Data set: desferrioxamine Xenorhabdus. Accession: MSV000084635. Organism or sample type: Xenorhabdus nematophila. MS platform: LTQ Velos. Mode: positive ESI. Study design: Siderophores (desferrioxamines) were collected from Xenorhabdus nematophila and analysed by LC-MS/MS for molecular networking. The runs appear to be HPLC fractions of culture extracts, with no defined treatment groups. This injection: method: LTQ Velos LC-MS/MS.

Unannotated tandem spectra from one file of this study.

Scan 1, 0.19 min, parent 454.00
207.9464 | 12 / 209.9419 | 25 / 210.9520 | 13 / 225.9721 | 14 / 236.9669 | 14 / 237.9893 | 12 / 238.9710 | 13 / 239.9818 | 13 / 251.9855 | 15 / 253.0031 | 17 / 253.9736 | 19 / 254.9925 | 13 / 264.0079 | 12 / 266.0195 | 21 / 269.0400 | 33 / 279.0427 | 12 / 281.0152 | 12 / 282.0206 | 15 / 293.0133 | 17 / 295.0319 | 26 / 307.0605 | 18 / 310.0515 | 12 / 313.0573 | 23 / 335.0569 | 12 / 362.0852 | 13 / 375.0829 | 22 / 378.0851 | 15 / 380.0845 | 50 / 393.0869 | 100 / 406.0631 | 18 / 408.0660 | 99 / 410.0332 | 14 / 419.0473 | 16 / 426.0674 | 33 / 436.0479 | 88 / 437.0309 | 37

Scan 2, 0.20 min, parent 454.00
207.9415 | 12 / 209.9588 | 25 / 210.9587 | 12 / 224.9465 | 13 / 225.9576 | 13 / 236.9708 | 14 / 237.9844 | 14 / 238.9808 | 13 / 239.9681 | 14 / 251.9979 | 14 / 252.9922 | 16 / 254.0113 | 15 / 264.0208 | 13 / 266.0086 | 21 / 269.0252 | 32 / 280.0137 | 12 / 281.0260 | 14 / 282.0230 | 14 / 293.0228 | 17 / 294.0357 | 13 / 295.0247 | 26 / 307.0533 | 18 / 313.0284 | 22 / 362.0847 | 14 / 366.0878 | 15 / 375.0587 | 20 / 378.0836 | 14 / 380.1046 | 55 / 393.0801 | 100 / 406.0545 | 19 / 408.0379 | 95 / 410.0460 | 14 / 419.0330 | 14 / 426.0536 | 35 / 436.0284 | 89 / 437.0196 | 40

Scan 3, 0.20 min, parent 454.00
207.9752 | 11 / 209.9818 | 23 / 210.9746 | 12 / 225.9930 | 14 / 237.0065 | 14 / 238.0096 | 12 / 239.0077 | 14 / 240.0036 | 12 / 252.0281 | 14 / 253.0166 | 15 / 254.0204 | 17 / 255.0123 | 12 / 264.0460 | 13 / 266.0228 | 19 / 269.0607 | 29 / 281.0479 | 11 / 282.0390 | 14 / 293.0394 | 17 / 295.0442 | 26 / 307.0832 | 16 / 310.0698 | 11 / 313.0658 | 21 / 335.0742 | 11 / 362.0938 | 13 / 366.0941 | 13 / 375.1086 | 20 / 378.0865 | 14 / 380.1073 | 51 / 393.0948 | 100 / 406.0721 | 17 / 408.0663 | 92 / 410.0697 | 14 / 419.0392 | 16 / 426.0607 | 32 / 436.0445 | 84 / 437.0262 | 36

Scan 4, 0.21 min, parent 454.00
209.9579 | 23 / 210.9437 | 14 / 225.9782 | 14 / 236.9972 | 12 / 238.0006 | 14 / 238.9919 | 13 / 239.9788 | 13 / 251.9933 | 12 / 253.0057 | 13 / 253.9813 | 15 / 254.9916 | 14 / 264.0070 | 11 / 266.0332 | 19 / 269.0311 | 29 / 282.0118 | 12 / 293.0198 | 15 / 295.0294 | 24 / 307.0478 | 16 / 310.0389 | 12 / 313.0370 | 21 / 324.0531 | 11 / 336.0533 | 11 / 338.0335 | 11 / 339.0357 | 13 / 362.0716 | 13 / 375.0761 | 17 / 378.0763 | 13 / 380.0947 | 51 / 393.0780 | 91 / 406.0580 | 19 / 408.0635 | 100 / 410.0636 | 14 / 419.0464 | 18 / 426.0568 | 33 / 436.0227 | 82 / 437.0376 | 35

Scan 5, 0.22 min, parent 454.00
207.9274 | 12 / 209.9534 | 23 / 210.9644 | 12 / 224.9453 | 12 / 225.9703 | 13 / 236.9568 | 14 / 237.9693 | 13 / 238.9706 | 13 / 239.9543 | 15 / 251.9867 | 14 / 252.9813 | 17 / 253.9879 | 16 / 263.9884 | 12 / 265.9876 | 18 / 269.0112 | 30 / 279.0180 | 12 / 281.9950 | 14 / 293.0302 | 17 / 295.0171 | 26 / 307.0449 | 17 / 310.0291 | 13 / 313.0319 | 23 / 335.0577 | 12 / 362.0783 | 14 / 366.0699 | 13 / 375.0579 | 19 / 378.0879 | 13 / 380.0991 | 52 / 393.0638 | 100 / 406.0515 | 19 / 408.0388 | 99 / 410.0396 | 12 / 419.0157 | 17 / 426.0469 | 33 / 436.0309 | 89 / 437.0328 | 38

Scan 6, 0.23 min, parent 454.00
207.9343 | 12 / 209.9411 | 25 / 210.9440 | 13 / 225.9739 | 15 / 236.9601 | 14 / 237.9713 | 12 / 238.9672 | 13 / 239.9679 | 13 / 251.9934 | 17 / 252.9740 | 15 / 253.9749 | 16 / 254.9481 | 13 / 264.0128 | 13 / 265.9977 | 20 / 269.0259 | 33 / 271.9944 | 12 / 281.0005 | 12 / 282.0038 | 14 / 293.0172 | 16 / 294.0066 | 12 / 295.0101 | 26 / 307.0458 | 17 / 313.0250 | 22 / 362.0653 | 13 / 366.0508 | 13 / 375.0756 | 20 / 378.0811 | 17 / 380.0859 | 53 / 393.0670 | 100 / 406.0503 | 20 / 408.0451 | 100 / 410.0510 | 12 / 419.0299 | 16 / 426.0493 | 31 / 436.0252 | 88 / 437.0213 | 42

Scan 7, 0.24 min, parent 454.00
209.9155 | 25 / 210.9326 | 13 / 225.9365 | 13 / 236.9563 | 13 / 237.9601 | 13 / 238.9498 | 15 / 239.9490 | 14 / 251.9482 | 13 / 252.9450 | 15 / 253.9503 | 16 / 254.9602 | 11 / 263.9831 | 14 / 265.9709 | 18 / 269.0030 | 32 / 271.9650 | 12 / 278.9826 | 11 / 281.9924 | 13 / 292.9901 | 17 / 294.9870 | 24 / 307.0337 | 16 / 310.0205 | 12 / 312.9955 | 22 / 324.0333 | 12 / 362.0502 | 12 / 366.0709 | 12 / 375.0450 | 20 / 378.0145 | 14 / 380.0559 | 52 / 393.0582 | 100 / 406.0364 | 18 / 408.0298 | 91 / 410.0031 | 13 / 419.0070 | 14 / 426.0087 | 34 / 435.9951 | 85 / 436.9816 | 39

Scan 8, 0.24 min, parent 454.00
209.9251 | 25 / 224.9401 | 13 / 225.9553 | 14 / 236.9364 | 12 / 237.9850 | 12 / 238.9626 | 14 / 239.9497 | 13 / 251.9759 | 13 / 252.9719 | 14 / 253.9613 | 16 / 254.9736 | 12 / 265.9788 | 19 / 269.0087 | 33 / 281.0056 | 12 / 282.0156 | 14 / 292.9865 | 14 / 294.0053 | 12 / 295.0018 | 25 / 307.0388 | 19 / 310.0304 | 12 / 313.0292 | 22 / 335.0613 | 13 / 339.0045 | 12 / 362.0435 | 13 / 366.0596 | 13 / 375.0552 | 21 / 378.0747 | 13 / 380.0551 | 51 / 393.0554 | 100 / 406.0448 | 18 / 408.0452 | 91 / 410.0276 | 13 / 419.0077 | 17 / 426.0289 | 33 / 436.0057 | 85 / 437.0069 | 36

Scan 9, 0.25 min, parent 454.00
207.9128 | 12 / 209.9461 | 24 / 210.9365 | 12 / 225.9529 | 13 / 236.9571 | 14 / 238.0002 | 14 / 238.9682 | 14 / 239.9576 | 13 / 252.0748 | 14 / 252.9704 | 13 / 253.9799 | 16 / 263.9990 | 12 / 265.9875 | 18 / 269.0066 | 30 / 271.9666 | 11 / 279.0165 | 11 / 281.0084 | 11 / 282.0139 | 13 / 292.9937 | 17 / 294.0265 | 11 / 295.0256 | 27 / 307.0546 | 17 / 310.0307 | 13 / 313.0161 | 21 / 362.0679 | 12 / 375.0740 | 18 / 378.0426 | 14 / 380.0707 | 52 / 393.0608 | 97 / 406.0330 | 20 / 408.0194 | 100 / 410.0362 | 12 / 418.9842 | 16 / 426.0240 | 34 / 435.9983 | 86 / 437.0158 | 39

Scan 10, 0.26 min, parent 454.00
209.9545 | 22 / 225.9553 | 14 / 236.9700 | 14 / 237.9804 | 13 / 238.9635 | 14 / 239.9709 | 12 / 251.9839 | 13 / 252.9874 | 15 / 253.9750 | 18 / 254.9852 | 12 / 264.0015 | 13 / 266.0090 | 20 / 269.0279 | 32 / 271.9664 | 12 / 281.0180 | 12 / 282.0088 | 12 / 293.0200 | 17 / 294.0132 | 12 / 295.0370 | 28 / 307.0438 | 17 / 310.0149 | 12 / 313.0312 | 22 / 335.0602 | 11 / 362.0936 | 13 / 366.0635 | 12 / 375.0681 | 20 / 378.0877 | 12 / 380.0862 | 52 / 393.0661 | 100 / 406.0621 | 18 / 408.0575 | 96 / 410.0232 | 14 / 419.0343 | 16 / 426.0524 | 32 / 436.0215 | 84 / 437.0195 | 38

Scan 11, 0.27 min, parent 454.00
209.9521 | 23 / 210.9720 | 12 / 224.9601 | 12 / 225.9512 | 14 / 236.9771 | 12 / 237.9650 | 13 / 238.9715 | 14 / 239.9794 | 13 / 251.9881 | 13 / 252.9807 | 15 / 253.9820 | 15 / 255.0749 | 12 / 263.9748 | 12 / 265.9897 | 21 / 269.0283 | 35 / 281.0178 | 12 / 282.0120 | 15 / 293.0340 | 18 / 294.0204 | 12 / 295.0367 | 25 / 307.0444 | 16 / 310.0395 | 12 / 313.0217 | 19 / 362.0871 | 14 / 366.0896 | 13 / 375.0703 | 20 / 378.0569 | 14 / 380.0865 | 51 / 393.0992 | 99 / 406.0664 | 19 / 408.0585 | 100 / 410.0604 | 13 / 419.0486 | 18 / 426.0488 | 35 / 436.0252 | 89 / 437.0336 | 42

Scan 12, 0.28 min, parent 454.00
207.9763 | 12 / 209.9743 | 23 / 210.9910 | 12 / 225.9931 | 14 / 237.0040 | 14 / 238.0216 | 13 / 239.0049 | 14 / 240.0073 | 14 / 252.0219 | 15 / 253.0196 | 15 / 254.0184 | 17 / 255.0189 | 13 / 264.0557 | 13 / 266.0465 | 19 / 269.0580 | 32 / 282.0407 | 14 / 293.0512 | 17 / 295.0468 | 26 / 307.0917 | 18 / 310.0689 | 12 / 313.0657 | 21 / 324.0791 | 12 / 338.0591 | 12 / 362.1078 | 14 / 366.1029 | 13 / 375.0992 | 21 / 378.1042 | 14 / 380.1145 | 54 / 393.0977 | 100 / 406.0789 | 20 / 408.0717 | 99 / 410.0617 | 14 / 419.0509 | 15 / 426.0687 | 34 / 436.0473 | 85 / 437.0236 | 38

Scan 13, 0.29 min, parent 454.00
207.9685 | 14 / 209.9715 | 23 / 210.9583 | 12 / 225.9816 | 16 / 237.0058 | 15 / 238.0071 | 14 / 238.9993 | 15 / 239.9721 | 15 / 252.0028 | 14 / 253.0197 | 12 / 254.0226 | 16 / 255.0051 | 13 / 266.0241 | 20 / 269.0621 | 30 / 271.9865 | 12 / 282.0274 | 13 / 293.0273 | 16 / 295.0317 | 26 / 307.0657 | 19 / 310.0279 | 12 / 313.0657 | 21 / 335.1046 | 13 / 336.0748 | 13 / 338.0613 | 12 / 362.1075 | 15 / 366.1186 | 12 / 375.1083 | 20 / 378.1043 | 15 / 380.0924 | 52 / 393.1094 | 100 / 406.0726 | 21 / 408.0707 | 85 / 419.0816 | 17 / 426.0683 | 35 / 436.0378 | 84 / 437.0437 | 39

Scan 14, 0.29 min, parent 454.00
209.9433 | 23 / 210.9422 | 13 / 224.9614 | 11 / 225.9626 | 14 / 236.9660 | 14 / 237.9645 | 12 / 238.9637 | 15 / 239.9771 | 13 / 251.9736 | 14 / 252.9886 | 14 / 253.9757 | 17 / 254.9795 | 12 / 264.0077 | 12 / 266.0099 | 20 / 269.0206 | 32 / 271.9780 | 11 / 282.0243 | 13 / 293.0037 | 16 / 294.0362 | 11 / 295.0130 | 25 / 307.0483 | 17 / 310.0261 | 12 / 313.0348 | 21 / 362.0598 | 13 / 366.0901 | 14 / 375.0723 | 22 / 378.0726 | 14 / 380.0853 | 49 / 393.0681 | 100 / 406.0496 | 20 / 408.0417 | 95 / 410.0455 | 13 / 419.0334 | 15 / 426.0471 | 32 / 436.0182 | 86 / 437.0168 | 37

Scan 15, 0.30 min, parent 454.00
207.9542 | 12 / 209.9565 | 25 / 210.9538 | 13 / 225.9590 | 14 / 236.9659 | 13 / 237.9773 | 13 / 238.9885 | 15 / 239.9872 | 12 / 251.9853 | 12 / 252.9859 | 16 / 254.0163 | 16 / 254.9919 | 13 / 264.0123 | 12 / 266.0142 | 20 / 269.0216 | 32 / 281.0115 | 12 / 281.9976 | 14 / 293.0260 | 17 / 294.0018 | 12 / 295.0267 | 31 / 307.0608 | 19 / 313.0203 | 23 / 324.0600 | 12 / 335.0656 | 13 / 362.1014 | 14 / 375.0702 | 21 / 378.0840 | 16 / 380.0879 | 52 / 393.0756 | 100 / 406.0493 | 19 / 408.0535 | 100 / 410.0538 | 12 / 419.0587 | 16 / 426.0587 | 34 / 436.0284 | 87 / 437.0331 | 41

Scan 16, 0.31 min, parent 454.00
209.9436 | 24 / 210.9525 | 11 / 224.9525 | 11 / 225.9721 | 14 / 236.9744 | 13 / 237.9792 | 12 / 238.9713 | 13 / 239.9728 | 13 / 251.9877 | 15 / 252.9702 | 13 / 253.9914 | 16 / 254.9676 | 13 / 264.0050 | 13 / 266.0031 | 18 / 269.0399 | 30 / 279.0266 | 12 / 281.0273 | 12 / 282.0157 | 14 / 293.0112 | 16 / 295.0193 | 24 / 307.0577 | 17 / 310.0295 | 12 / 313.0454 | 24 / 362.0508 | 15 / 366.0745 | 13 / 375.0768 | 19 / 378.0687 | 14 / 380.0981 | 50 / 393.0713 | 96 / 406.0575 | 19 / 408.0527 | 100 / 410.0264 | 13 / 419.0428 | 18 / 426.0397 | 33 / 436.0207 | 85 / 437.0414 | 40

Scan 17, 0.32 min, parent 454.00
207.9236 | 14 / 209.9434 | 24 / 225.0179 | 12 / 225.9431 | 17 / 236.9800 | 14 / 238.0342 | 12 / 238.9784 | 16 / 239.9764 | 13 / 251.9618 | 14 / 252.9767 | 14 / 253.9872 | 15 / 254.9891 | 15 / 264.0088 | 13 / 266.0630 | 21 / 269.0273 | 32 / 282.0393 | 15 / 293.0073 | 15 / 295.0352 | 25 / 307.0413 | 16 / 313.0543 | 21 / 335.0422 | 12 / 336.0399 | 12 / 339.0217 | 13 / 362.0589 | 13 / 366.1560 | 12 / 375.0883 | 20 / 378.0789 | 15 / 380.0853 | 52 / 393.0959 | 100 / 406.0709 | 19 / 408.0451 | 98 / 410.1223 | 13 / 419.0570 | 14 / 426.0493 | 32 / 436.0256 | 92 / 437.0377 | 41

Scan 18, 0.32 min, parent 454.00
209.9783 | 25 / 210.9825 | 12 / 225.9645 | 13 / 236.9885 | 12 / 237.9949 | 12 / 238.9820 | 15 / 239.9828 | 12 / 251.9954 | 13 / 253.0166 | 16 / 254.0089 | 17 / 264.0353 | 12 / 266.0272 | 20 / 269.0492 | 32 / 272.0023 | 12 / 279.0453 | 12 / 282.0317 | 14 / 293.0303 | 17 / 294.0320 | 11 / 295.0447 | 25 / 307.0627 | 19 / 310.0619 | 12 / 313.0540 | 24 / 335.0842 | 11 / 362.1001 | 12 / 366.0985 | 13 / 375.1033 | 19 / 378.1144 | 16 / 380.1115 | 52 / 393.0878 | 98 / 406.0767 | 19 / 408.0878 | 100 / 410.0635 | 13 / 419.0593 | 17 / 426.0699 | 33 / 436.0569 | 86 / 437.0480 | 38

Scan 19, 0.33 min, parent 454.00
209.9684 | 25 / 210.9492 | 13 / 225.9621 | 14 / 236.9846 | 14 / 237.9962 | 12 / 238.9792 | 14 / 239.9732 | 13 / 251.9913 | 15 / 252.9954 | 15 / 253.9933 | 17 / 254.9979 | 12 / 264.0064 | 13 / 266.0069 | 22 / 269.0389 | 32 / 271.9870 | 13 / 281.0304 | 12 / 282.0307 | 13 / 293.0231 | 15 / 294.0252 | 12 / 295.0402 | 26 / 307.0621 | 19 / 310.0583 | 12 / 313.0410 | 22 / 335.0405 | 13 / 362.0660 | 13 / 375.0999 | 19 / 378.0771 | 13 / 380.1007 | 54 / 393.0826 | 100 / 406.0602 | 19 / 408.0756 | 95 / 410.0481 | 15 / 419.0385 | 16 / 426.0563 | 34 / 436.0306 | 85 / 437.0305 | 40

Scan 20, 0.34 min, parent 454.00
209.9291 | 8 / 210.9357 | 4 / 225.9408 | 5 / 236.9500 | 4 / 237.9787 | 4 / 238.9585 | 4 / 239.9573 | 4 / 251.9603 | 5 / 252.9672 | 4 / 253.9922 | 5 / 254.9716 | 4 / 266.0004 | 7 / 269.0090 | 10 / 281.9919 | 5 / 293.0007 | 5 / 294.0099 | 4 / 295.0059 | 8 / 307.0535 | 6 / 309.9909 | 4 / 313.0245 | 7 / 324.0468 | 4 / 335.0567 | 4 / 362.0760 | 4 / 366.0504 | 4 / 375.0491 | 6 / 378.0762 | 5 / 380.0595 | 17 / 393.0599 | 32 / 406.0275 | 7 / 408.0338 | 31 / 410.0195 | 5 / 419.0321 | 5 / 426.0327 | 10 / 436.0160 | 27 / 437.0213 | 13 / 454.0042 | 100

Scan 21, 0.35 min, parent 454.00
209.9453 | 23 / 224.9598 | 11 / 225.9547 | 13 / 236.9533 | 15 / 237.9598 | 12 / 238.9862 | 14 / 239.9527 | 12 / 251.9898 | 14 / 252.9650 | 14 / 253.9738 | 16 / 255.0496 | 11 / 264.0063 | 13 / 265.9964 | 19 / 269.0095 | 27 / 279.0392 | 12 / 280.9937 | 11 / 282.0035 | 15 / 293.0016 | 15 / 295.0224 | 26 / 307.0421 | 18 / 310.0214 | 12 / 313.0233 | 21 / 336.0321 | 12 / 362.0729 | 13 / 366.0854 | 13 / 375.0754 | 19 / 378.0763 | 13 / 380.0720 | 48 / 393.0725 | 100 / 406.0475 | 17 / 408.0411 | 95 / 410.0455 | 11 / 419.0173 | 17 / 426.0490 | 32 / 436.0130 | 89 / 437.0276 | 39

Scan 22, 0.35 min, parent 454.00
207.9633 | 11 / 209.9553 | 24 / 210.9589 | 13 / 225.9808 | 12 / 226.9633 | 10 / 236.9612 | 13 / 237.9865 | 12 / 238.9839 | 12 / 239.9786 | 11 / 252.0079 | 15 / 252.9932 | 14 / 253.9842 | 16 / 255.0035 | 12 / 266.0096 | 19 / 269.0338 | 31 / 281.0090 | 11 / 282.0176 | 13 / 293.0303 | 15 / 294.0402 | 11 / 295.0242 | 25 / 307.0779 | 17 / 310.0105 | 11 / 313.0631 | 22 / 362.1032 | 11 / 366.0971 | 12 / 375.0690 | 21 / 378.0930 | 14 / 380.0964 | 53 / 393.0933 | 100 / 406.0496 | 18 / 408.0644 | 97 / 410.0510 | 12 / 419.0416 | 16 / 426.0590 | 31 / 436.0437 | 83 / 437.0531 | 37

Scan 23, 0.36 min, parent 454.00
209.9526 | 25 / 210.9519 | 12 / 225.9543 | 13 / 226.9581 | 12 / 236.9626 | 14 / 237.9771 | 13 / 238.9799 | 14 / 239.9835 | 13 / 251.9851 | 15 / 252.9673 | 17 / 253.9934 | 17 / 254.9905 | 14 / 264.0241 | 12 / 266.0020 | 21 / 269.0394 | 31 / 272.0009 | 13 / 279.0334 | 12 / 282.0413 | 15 / 293.0071 | 17 / 295.0245 | 26 / 307.0549 | 18 / 313.0441 | 23 / 339.0407 | 12 / 362.0838 | 13 / 366.0663 | 13 / 375.0725 | 20 / 378.0746 | 14 / 380.0923 | 52 / 393.0885 | 99 / 406.0696 | 21 / 408.0579 | 100 / 410.0299 | 12 / 419.0367 | 17 / 426.0665 | 34 / 436.0300 | 91 / 437.0287 | 40

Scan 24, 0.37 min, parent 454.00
207.9384 | 12 / 209.9608 | 24 / 210.9615 | 11 / 225.9675 | 14 / 236.9662 | 14 / 237.9893 | 13 / 238.9761 | 13 / 239.9668 | 13 / 251.9870 | 13 / 252.9987 | 16 / 254.0071 | 18 / 255.0069 | 13 / 266.0036 | 17 / 269.0279 | 30 / 281.0197 | 11 / 282.0245 | 13 / 293.0179 | 17 / 294.0519 | 12 / 295.0249 | 27 / 307.0572 | 16 / 310.0397 | 13 / 313.0283 | 21 / 338.0176 | 11 / 362.0790 | 13 / 366.0872 | 11 / 375.0756 | 19 / 378.0691 | 12 / 380.1069 | 51 / 393.0847 | 100 / 406.0647 | 19 / 408.0608 | 93 / 410.0383 | 13 / 419.0268 | 15 / 426.0497 | 33 / 436.0363 | 85 / 437.0445 | 40

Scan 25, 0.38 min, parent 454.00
209.9591 | 23 / 210.9584 | 13 / 225.9780 | 15 / 236.9645 | 13 / 237.9800 | 13 / 238.9544 | 14 / 239.9634 | 12 / 252.0056 | 14 / 252.9683 | 14 / 253.9978 | 18 / 254.9640 | 12 / 264.0121 | 12 / 266.0074 | 19 / 269.0262 | 31 / 271.9630 | 12 / 279.0208 | 11 / 282.0041 | 15 / 293.0286 | 16 / 295.0230 | 27 / 307.0489 | 17 / 310.0272 | 12 / 313.0421 | 21 / 335.0509 | 11 / 362.0722 | 14 / 366.0757 | 13 / 375.0797 | 19 / 378.0694 | 14 / 380.1082 | 49 / 393.0819 | 100 / 406.0396 | 20 / 408.0460 | 94 / 410.0380 | 12 / 419.0446 | 18 / 426.0570 | 34 / 436.0226 | 82 / 437.0361 | 36

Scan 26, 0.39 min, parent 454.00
209.9219 | 23 / 225.9431 | 13 / 236.9753 | 13 / 237.9779 | 15 / 238.9735 | 13 / 239.9471 | 14 / 251.9767 | 14 / 252.9647 | 15 / 253.9759 | 18 / 254.9734 | 12 / 264.0015 | 13 / 265.9883 | 21 / 269.0166 | 30 / 271.9749 | 12 / 281.9969 | 14 / 293.0113 | 18 / 295.0125 | 26 / 307.0485 | 17 / 310.0311 | 13 / 313.0041 | 22 / 335.0645 | 12 / 336.0466 | 12 / 338.0462 | 12 / 362.0442 | 13 / 366.0691 | 12 / 375.0716 | 22 / 378.0502 | 13 / 380.0784 | 51 / 393.0782 | 100 / 406.0406 | 19 / 408.0411 | 100 / 410.0174 | 15 / 419.0468 | 18 / 426.0460 | 33 / 436.0146 | 89 / 437.0231 | 35

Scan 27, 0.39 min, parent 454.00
209.9521 | 25 / 210.9582 | 12 / 225.9657 | 15 / 236.9743 | 14 / 237.9902 | 12 / 238.9805 | 14 / 239.9735 | 12 / 251.9927 | 14 / 252.9925 | 14 / 253.9815 | 18 / 254.9763 | 12 / 264.0244 | 13 / 266.0122 | 20 / 269.0433 | 32 / 279.0266 | 12 / 282.0174 | 13 / 293.0291 | 18 / 295.0241 | 27 / 307.0723 | 20 / 310.0343 | 11 / 313.0276 | 21 / 324.0602 | 12 / 335.0905 | 12 / 362.0782 | 13 / 366.0883 | 13 / 375.0853 | 19 / 378.0822 | 15 / 380.1070 | 52 / 393.0855 | 100 / 406.0375 | 21 / 408.0652 | 98 / 410.0651 | 14 / 419.0351 | 17 / 426.0454 | 33 / 436.0305 | 86 / 437.0603 | 39

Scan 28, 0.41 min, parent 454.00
207.8861 | 4 / 209.9216 | 9 / 210.9343 | 5 / 225.9396 | 5 / 236.9133 | 5 / 238.9444 | 5 / 239.9414 | 5 / 251.9510 | 5 / 252.9672 | 6 / 253.9597 | 6 / 254.9498 | 5 / 263.9850 | 5 / 265.9903 | 7 / 269.0055 | 11 / 281.9781 | 5 / 292.9835 | 5 / 294.9955 | 10 / 307.0250 | 7 / 308.0089 | 4 / 313.0051 | 8 / 335.0277 | 5 / 338.9750 | 4 / 362.0417 | 5 / 366.0498 | 5 / 375.0469 | 7 / 378.0427 | 5 / 380.0620 | 19 / 393.0539 | 35 / 406.0205 | 7 / 408.0162 | 35 / 410.0236 | 5 / 419.0249 | 6 / 426.0123 | 11 / 436.0010 | 30 / 436.9949 | 13 / 453.9996 | 100

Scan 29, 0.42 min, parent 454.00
207.9771 | 11 / 209.9842 | 23 / 210.9930 | 12 / 225.9967 | 14 / 237.0017 | 13 / 238.0241 | 13 / 239.0139 | 14 / 240.0021 | 13 / 252.0204 | 16 / 253.0238 | 15 / 254.0356 | 17 / 255.0195 | 12 / 264.0461 | 13 / 266.0435 | 19 / 269.0710 | 31 / 282.0443 | 13 / 293.0549 | 16 / 295.0698 | 26 / 307.0987 | 17 / 310.0660 | 12 / 313.0688 | 21 / 335.1082 | 11 / 336.0726 | 11 / 362.1100 | 13 / 366.1193 | 13 / 375.1140 | 20 / 378.1014 | 14 / 380.1245 | 51 / 393.1079 | 100 / 406.0920 | 19 / 408.0827 | 97 / 410.0699 | 13 / 419.0660 | 16 / 426.0799 | 34 / 436.0515 | 84 / 437.0518 | 39

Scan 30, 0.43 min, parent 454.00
209.9356 | 22 / 210.9462 | 13 / 224.9717 | 11 / 225.9702 | 13 / 226.9498 | 12 / 236.9635 | 12 / 238.9516 | 14 / 239.9780 | 12 / 251.9697 | 14 / 252.9899 | 14 / 253.9951 | 17 / 255.0100 | 14 / 264.0099 | 12 / 266.0146 | 20 / 269.0359 | 31 / 272.0567 | 11 / 282.0313 | 13 / 293.0081 | 19 / 295.0197 | 27 / 307.0555 | 17 / 310.0468 | 12 / 313.0389 | 21 / 339.0379 | 12 / 362.0999 | 12 / 366.0774 | 13 / 375.0811 | 21 / 378.0679 | 15 / 380.0950 | 47 / 393.0798 | 100 / 406.0762 | 20 / 408.0692 | 96 / 410.0551 | 13 / 419.0495 | 15 / 426.0535 | 34 / 436.0322 | 92 / 437.0464 | 36

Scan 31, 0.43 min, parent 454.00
209.9280 | 23 / 210.9623 | 12 / 224.9529 | 11 / 226.0410 | 13 / 236.9534 | 13 / 237.9756 | 12 / 238.9602 | 12 / 239.9712 | 13 / 251.9720 | 14 / 252.9676 | 16 / 253.9930 | 17 / 254.9779 | 13 / 264.0048 | 12 / 266.0128 | 19 / 269.0330 | 29 / 281.0084 | 12 / 282.0011 | 15 / 293.0396 | 15 / 295.0125 | 27 / 307.0550 | 16 / 313.0287 | 23 / 324.0379 | 12 / 339.0621 | 11 / 362.0923 | 15 / 366.0844 | 12 / 375.0685 | 20 / 378.0531 | 15 / 380.0966 | 53 / 393.0757 | 100 / 406.0604 | 19 / 408.0576 | 95 / 410.0598 | 15 / 419.0266 | 17 / 426.0526 | 32 / 436.0266 | 89 / 437.0388 | 37

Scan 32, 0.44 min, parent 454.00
209.9494 | 24 / 210.9439 | 12 / 225.9733 | 15 / 236.9666 | 13 / 237.9926 | 12 / 238.9774 | 14 / 239.9626 | 14 / 251.9953 | 15 / 252.9839 | 15 / 253.9874 | 17 / 254.9882 | 12 / 264.0194 | 12 / 266.0026 | 18 / 269.0242 | 31 / 271.9845 | 12 / 280.0052 | 11 / 282.0088 | 14 / 293.0228 | 16 / 294.0235 | 11 / 295.0237 | 24 / 307.0537 | 17 / 310.0439 | 13 / 313.0310 | 21 / 362.0847 | 14 / 366.0786 | 12 / 375.0786 | 19 / 378.0650 | 14 / 380.0851 | 51 / 393.0791 | 100 / 406.0531 | 19 / 408.0523 | 94 / 410.0423 | 13 / 419.0385 | 15 / 426.0373 | 35 / 436.0301 | 85 / 437.0192 | 36

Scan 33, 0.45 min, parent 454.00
207.9396 | 13 / 209.9509 | 22 / 224.9675 | 12 / 225.9478 | 14 / 236.9571 | 13 / 237.9837 | 13 / 238.9725 | 14 / 239.9691 | 13 / 251.9846 | 12 / 252.9722 | 15 / 253.9997 | 17 / 254.9820 | 12 / 264.0104 | 12 / 266.0276 | 20 / 269.0260 | 29 / 279.0178 | 11 / 282.0328 | 13 / 293.0184 | 17 / 294.0364 | 12 / 295.0042 | 27 / 307.0590 | 17 / 313.0414 | 23 / 324.0587 | 12 / 362.0674 | 13 / 366.0710 | 12 / 375.0954 | 19 / 378.0547 | 15 / 380.0810 | 52 / 393.0676 | 100 / 406.0474 | 19 / 408.0637 | 92 / 410.0384 | 13 / 419.0242 | 15 / 426.0417 | 32 / 436.0371 | 83 / 437.0453 | 37

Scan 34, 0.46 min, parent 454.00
182.9627 | 12 / 207.9181 | 13 / 209.9572 | 21 / 210.9444 | 13 / 224.9814 | 12 / 225.9548 | 14 / 237.9850 | 13 / 238.9887 | 15 / 240.0522 | 14 / 251.9707 | 14 / 252.9927 | 17 / 253.9921 | 15 / 255.0149 | 12 / 266.0302 | 22 / 269.0291 | 29 / 271.9915 | 12 / 282.0039 | 16 / 293.0103 | 16 / 295.0231 | 25 / 307.0438 | 17 / 313.0253 | 20 / 324.0752 | 11 / 335.0617 | 11 / 339.0766 | 12 / 362.0815 | 14 / 366.0913 | 13 / 375.0768 | 19 / 378.0070 | 14 / 380.0951 | 53 / 393.0742 | 100 / 406.0898 | 20 / 408.0519 | 95 / 419.0743 | 15 / 426.0457 | 34 / 436.0239 | 85 / 437.0195 | 38

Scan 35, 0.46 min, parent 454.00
207.9404 | 11 / 209.9381 | 21 / 210.9558 | 12 / 225.9515 | 14 / 236.9691 | 11 / 237.9770 | 11 / 238.9728 | 15 / 239.9797 | 12 / 251.9902 | 13 / 252.9792 | 14 / 253.9861 | 17 / 254.9872 | 11 / 264.0126 | 11 / 266.0174 | 19 / 269.0417 | 29 / 272.0148 | 11 / 279.0127 | 11 / 281.0237 | 11 / 282.0146 | 11 / 293.0188 | 16 / 295.0285 | 23 / 307.0710 | 18 / 313.0361 | 21 / 362.0613 | 11 / 366.0793 | 11 / 375.0883 | 18 / 378.0865 | 14 / 380.1096 | 49 / 393.1015 | 100 / 406.0627 | 20 / 408.0536 | 97 / 410.0665 | 14 / 419.0536 | 15 / 426.0635 | 35 / 436.0417 | 82 / 437.0389 | 36

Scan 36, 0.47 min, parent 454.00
182.9467 | 4 / 209.9231 | 8 / 210.9282 | 5 / 226.0235 | 4 / 237.0311 | 6 / 237.9729 | 5 / 238.9678 | 5 / 239.9558 | 4 / 252.0394 | 5 / 252.9598 | 6 / 254.0464 | 5 / 254.9768 | 4 / 263.9830 | 4 / 265.9774 | 7 / 268.9982 | 11 / 279.0189 | 4 / 281.9887 | 5 / 293.0042 | 5 / 294.9962 | 9 / 307.0516 | 6 / 310.0199 | 4 / 313.0123 | 7 / 335.0602 | 4 / 366.0537 | 5 / 375.0536 | 7 / 378.0552 | 5 / 380.0623 | 18 / 393.0615 | 36 / 406.0293 | 7 / 408.0297 | 33 / 410.0002 | 4 / 419.0131 | 5 / 426.0494 | 11 / 436.0155 | 30 / 436.9949 | 14 / 454.0002 | 100

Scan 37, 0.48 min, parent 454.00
207.9554 | 12 / 209.9502 | 23 / 210.9622 | 12 / 225.9668 | 13 / 236.9823 | 13 / 238.9967 | 14 / 239.9973 | 13 / 251.9924 | 14 / 252.9916 | 13 / 254.0096 | 17 / 255.0045 | 13 / 264.0427 | 12 / 266.0178 | 20 / 269.0374 | 30 / 282.0150 | 14 / 293.0284 | 16 / 295.0154 | 26 / 307.0638 | 17 / 310.0400 | 13 / 313.0251 | 22 / 335.0579 | 12 / 338.0501 | 12 / 339.0217 | 12 / 362.0893 | 13 / 366.0877 | 13 / 375.0826 | 19 / 378.0810 | 13 / 380.1041 | 48 / 393.0916 | 100 / 406.0712 | 18 / 408.0654 | 100 / 410.0658 | 14 / 419.0446 | 16 / 426.0646 | 31 / 436.0305 | 82 / 437.0273 | 37

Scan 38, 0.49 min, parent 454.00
207.9525 | 12 / 209.9497 | 23 / 225.9811 | 12 / 236.9762 | 14 / 238.9893 | 13 / 239.9918 | 13 / 251.9976 | 13 / 253.0088 | 13 / 254.0031 | 16 / 264.0369 | 12 / 266.0321 | 21 / 269.0495 | 30 / 271.9895 | 13 / 279.0490 | 12 / 281.0444 | 12 / 282.0303 | 12 / 293.0448 | 17 / 294.0429 | 14 / 295.0438 | 28 / 307.0626 | 19 / 310.0343 | 13 / 313.0478 | 23 / 324.0618 | 12 / 362.0771 | 13 / 366.1029 | 13 / 375.1018 | 19 / 378.1043 | 17 / 380.1060 | 55 / 393.0909 | 100 / 406.0697 | 21 / 408.0649 | 99 / 410.0651 | 14 / 419.0539 | 16 / 426.0845 | 31 / 436.0474 | 86 / 437.0433 | 39

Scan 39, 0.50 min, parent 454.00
209.9386 | 23 / 210.9210 | 13 / 225.9411 | 12 / 226.9466 | 12 / 236.9746 | 15 / 237.9754 | 14 / 238.9647 | 13 / 239.9558 | 14 / 251.9742 | 15 / 252.9701 | 15 / 253.9812 | 18 / 254.9731 | 12 / 265.9843 | 19 / 269.0137 | 30 / 271.9684 | 14 / 279.0239 | 12 / 281.9978 | 13 / 293.0086 | 16 / 295.0020 | 25 / 307.0359 | 16 / 310.0160 | 13 / 313.0268 | 24 / 352.0461 | 12 / 362.0658 | 13 / 366.0814 | 14 / 375.0636 | 21 / 378.0523 | 12 / 380.0797 | 49 / 393.0595 | 100 / 406.0413 | 18 / 408.0216 | 96 / 410.0471 | 13 / 419.0295 | 17 / 426.0306 | 33 / 436.0053 | 95 / 437.0305 | 39

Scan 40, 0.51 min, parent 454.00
209.9340 | 26 / 210.9578 | 14 / 225.9554 | 15 / 236.9843 | 15 / 237.9663 | 15 / 238.9603 | 13 / 239.9587 | 15 / 251.9839 | 13 / 252.9690 | 14 / 253.9764 | 16 / 255.0528 | 14 / 263.9841 | 12 / 265.9806 | 20 / 268.9941 | 32 / 279.0034 | 12 / 281.9921 | 16 / 292.9811 | 16 / 295.0109 | 27 / 307.0476 | 18 / 313.0117 | 23 / 324.0674 | 11 / 337.0673 | 12 / 337.9992 | 12 / 339.0389 | 14 / 362.0445 | 13 / 375.0808 | 22 / 378.0534 | 14 / 380.0690 | 55 / 393.0610 | 93 / 406.0418 | 21 / 408.0160 | 100 / 410.0266 | 13 / 419.0115 | 20 / 426.0471 | 32 / 436.0074 | 83 / 437.0077 | 42
